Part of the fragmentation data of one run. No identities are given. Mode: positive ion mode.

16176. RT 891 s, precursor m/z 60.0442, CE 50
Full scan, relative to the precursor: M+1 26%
42.0337 2
43.0178 38
48.0424 1
60.0443 100

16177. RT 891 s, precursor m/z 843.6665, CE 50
407.9700 70
420.4265 87
452.5779 72
506.1248 70
520.6936 79
542.5865 84
558.4678 72
588.8812 76
604.8256 73
609.0622 77
670.8280 100
748.7838 88
772.6266 75
774.6426 75
777.5393 73

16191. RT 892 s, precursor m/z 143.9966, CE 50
40.5280 43
62.6156 43
72.0808 100
122.8510 39

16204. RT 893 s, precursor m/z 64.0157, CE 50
46.6005 100

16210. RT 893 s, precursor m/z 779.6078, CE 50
513.6333 100

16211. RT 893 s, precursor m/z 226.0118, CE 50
69.2766 91
102.0921 75
107.8480 78
147.3158 100

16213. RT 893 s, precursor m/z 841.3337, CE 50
471.8982 100

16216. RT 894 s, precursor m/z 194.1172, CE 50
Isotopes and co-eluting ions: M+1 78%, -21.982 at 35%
58.0652 29
107.0493 22
135.0439 100
194.1173 55

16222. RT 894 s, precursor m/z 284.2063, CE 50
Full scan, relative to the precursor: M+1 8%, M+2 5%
100.7668 81
126.8911 100
135.8001 77
144.6642 86
151.7098 90
171.7286 83

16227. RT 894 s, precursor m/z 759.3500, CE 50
84.0807 89
84.9072 60
86.0966 93
110.0714 100
252.0880 63

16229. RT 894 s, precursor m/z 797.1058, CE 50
1591.8190 85
1606.3209 100

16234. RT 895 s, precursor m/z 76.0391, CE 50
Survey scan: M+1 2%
40.7520 31
40.8763 31
54.6008 37
76.0393 100

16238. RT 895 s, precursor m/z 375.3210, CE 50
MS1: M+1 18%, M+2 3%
53.7357 83
66.6681 77
98.4873 94
108.7628 77
145.7277 90
163.1625 82
198.5455 100

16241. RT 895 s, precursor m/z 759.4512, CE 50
161.9865 100
436.7593 90
499.8725 79
658.0966 83

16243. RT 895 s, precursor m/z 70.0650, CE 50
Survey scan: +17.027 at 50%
48.1069 19
70.0651 100

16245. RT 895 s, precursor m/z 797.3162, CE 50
86.0966 59
110.0714 100
129.1025 55
156.1005 48

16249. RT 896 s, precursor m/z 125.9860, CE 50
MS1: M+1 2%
84.9598 100
88.9501 76
108.0448 93

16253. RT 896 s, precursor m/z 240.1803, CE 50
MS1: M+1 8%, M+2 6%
81.6558 80
94.3409 92
132.7969 100
173.8555 91

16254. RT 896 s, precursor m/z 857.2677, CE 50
403.4081 72
437.9777 67
464.8851 73
468.4604 66
493.8451 90
590.7933 70
609.3003 73
637.8660 67
687.8468 89
710.1940 77
710.7198 83
711.1304 74
725.6234 69
754.1398 78
770.7207 100

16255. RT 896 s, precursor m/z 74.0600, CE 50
46.0650 100
74.0602 9

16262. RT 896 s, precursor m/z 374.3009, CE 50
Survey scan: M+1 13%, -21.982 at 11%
59.8125 75
69.5618 94
78.9981 77
95.0079 94
239.7156 83
340.0152 100

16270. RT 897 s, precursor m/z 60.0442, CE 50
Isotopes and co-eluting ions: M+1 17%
42.0338 2
43.0178 33
60.0443 100

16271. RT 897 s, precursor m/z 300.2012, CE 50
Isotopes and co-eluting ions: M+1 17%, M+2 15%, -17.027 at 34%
52.0312 99
80.4784 100
106.6155 100

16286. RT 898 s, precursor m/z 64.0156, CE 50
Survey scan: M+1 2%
40.2106 89
41.1138 80
41.5219 81
42.8952 78
42.9741 71
43.8171 80
44.1886 81
44.9501 89
45.4873 80
45.7855 81
47.0385 76
47.5373 75
48.9246 67
49.3134 79
51.2940 85
51.9673 70
51.9999 94
52.2897 100
54.0265 80
54.3267 76
54.3298 93
57.5352 80
58.1642 77
59.0145 84

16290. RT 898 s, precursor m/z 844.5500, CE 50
110.0714 100
168.0296 64
260.2010 74
274.0172 73
359.3694 77

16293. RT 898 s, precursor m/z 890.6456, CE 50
434.0237 93
797.8999 100

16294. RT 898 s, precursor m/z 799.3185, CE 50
84.0808 89
86.0962 57
110.0714 100
177.0637 37
340.9413 40
371.6767 35
415.9089 34
456.8273 38
534.4529 41
692.6770 42

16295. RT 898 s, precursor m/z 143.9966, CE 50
58.6437 39
72.0808 100
78.5461 35
119.6720 41

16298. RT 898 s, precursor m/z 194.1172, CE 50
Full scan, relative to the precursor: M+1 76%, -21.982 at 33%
58.0653 29
107.0493 23
135.0440 100
194.1175 60

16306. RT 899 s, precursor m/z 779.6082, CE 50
408.2563 100

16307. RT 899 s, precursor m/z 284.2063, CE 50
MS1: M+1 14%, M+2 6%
51.0767 100
71.8714 80
181.2122 100
181.4711 89
209.0774 85

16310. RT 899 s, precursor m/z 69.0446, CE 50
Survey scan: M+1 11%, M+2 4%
62.8046 10
69.0446 100

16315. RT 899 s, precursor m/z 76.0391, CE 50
50.2126 39
76.0397 100

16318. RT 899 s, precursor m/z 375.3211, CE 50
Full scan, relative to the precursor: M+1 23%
96.2264 99
105.8619 95
144.5186 88
171.2487 83
252.0873 100

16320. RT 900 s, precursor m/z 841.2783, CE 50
1057.3146 65
1437.8010 73
2218.5671 100

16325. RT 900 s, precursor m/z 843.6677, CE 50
110.0714 100
112.3956 25
115.5355 23
119.3606 22
120.0814 28
129.1024 36
196.3571 24

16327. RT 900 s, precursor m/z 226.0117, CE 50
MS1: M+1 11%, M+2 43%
56.1926 91
57.6182 92
90.6190 100
115.2016 96
163.9182 79
221.1204 96

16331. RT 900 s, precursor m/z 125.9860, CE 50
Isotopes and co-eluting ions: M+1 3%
84.9601 100
94.9208 53
108.0442 89

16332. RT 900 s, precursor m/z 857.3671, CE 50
772.3395 100
838.4490 85

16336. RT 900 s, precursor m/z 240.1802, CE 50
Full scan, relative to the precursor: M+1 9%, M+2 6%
53.2896 89
94.1672 83
100.9764 88
105.4155 80
116.2335 86
228.4298 100

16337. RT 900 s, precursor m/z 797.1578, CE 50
419.9930 100
703.8319 98

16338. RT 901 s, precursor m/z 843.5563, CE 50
843.5583 100
844.8113 81
979.6005 71
5368.0312 95

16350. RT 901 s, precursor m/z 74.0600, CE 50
46.0651 100
74.0602 10

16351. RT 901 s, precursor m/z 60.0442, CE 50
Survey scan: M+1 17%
42.0338 2
43.0178 38
60.0443 100

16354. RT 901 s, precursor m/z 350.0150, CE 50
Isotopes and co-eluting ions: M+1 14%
52.5372 68
60.6393 78
72.4571 66
85.2191 72
129.5546 72
162.3668 93
190.0515 100
315.6228 85

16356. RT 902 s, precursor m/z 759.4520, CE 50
84.0808 50
110.0715 100
129.1035 41
457.2271 36
566.2009 35
631.6960 40

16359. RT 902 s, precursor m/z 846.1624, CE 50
110.0717 100
160.8135 97
208.1057 94
244.8680 87
559.5592 86
623.8688 84

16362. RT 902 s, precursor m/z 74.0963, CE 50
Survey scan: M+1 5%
46.0651 11
74.0964 100

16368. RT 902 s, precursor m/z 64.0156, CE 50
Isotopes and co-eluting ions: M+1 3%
42.8739 100
57.6389 93
59.6576 89

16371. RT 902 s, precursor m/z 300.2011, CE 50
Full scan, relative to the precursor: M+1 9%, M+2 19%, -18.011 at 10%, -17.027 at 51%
66.0151 87
89.0597 89
105.8729 100
277.9411 98

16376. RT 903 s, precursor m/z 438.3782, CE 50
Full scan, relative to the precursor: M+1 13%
121.8638 100
191.1623 95

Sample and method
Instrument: Thermo Orbitrap Exploris 240
This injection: run type: pooled QC; material: Red blood cells; chromatography: HILIC; Atlantis Premier BEH Z-HILIC (100 x 2.1mm, 1.7um)
Study: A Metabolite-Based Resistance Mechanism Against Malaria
